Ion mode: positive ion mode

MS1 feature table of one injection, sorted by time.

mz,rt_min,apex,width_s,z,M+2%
465.404,14.90,5.9e1,8,-,-
565.530,14.90,4.5e1,3,-,-
500.408,14.91,5.3e1,4,-,-
533.464,14.91,5.1e1,4,-,-
421.338,14.91,4.5e1,8,-,-
624.616,14.91,3.8e1,5,-,-
435.361,14.91,3.4e1,5,-,-
510.476,14.92,9.2e1,5,-,-
442.420,14.92,6.0e1,14,-,-
453.399,14.92,5.8e1,9,-,-
514.425,14.92,5.5e1,14,-,-
537.494,14.92,4.9e1,6,-,-
672.507,14.92,4.0e1,5,-,-
463.387,14.92,3.7e1,10,-,-
447.351,14.92,3.5e1,10,-,-
577.530,14.92,3.5e1,10,-,-
567.552,14.92,3.4e1,6,-,-
484.469,14.93,6.8e1,4,-,-
505.446,14.93,5.9e1,18,-,-
519.453,14.93,5.4e1,6,-,-
428.407,14.93,4.7e1,13,-,-
245.881,14.93,4.7e1,9,-,-
443.320,14.93,4.4e1,5,-,-
549.502,14.93,4.3e1,7,-,-
610.605,14.93,3.9e1,8,-,-
435.348,14.93,3.4e1,5,-,-
590.537,14.94,7.4e1,15,1,-
584.476,14.94,6.5e1,9,-,-
560.503,14.94,6.0e1,8,-,-
554.537,14.94,5.3e1,4,-,-
401.275,14.94,4.6e1,5,-,-
525.500,14.94,4.2e1,10,-,-
568.567,14.94,4.2e1,5,-,-
439.389,14.94,3.9e1,4,-,-
499.387,14.94,3.7e1,19,-,-
558.485,14.95,6.0e1,10,-,-
474.389,14.95,4.1e1,4,-,-
554.438,14.95,3.7e1,6,-,-
284.288,14.95,3.6e1,5,-,-
575.512,14.95,3.5e1,8,-,-
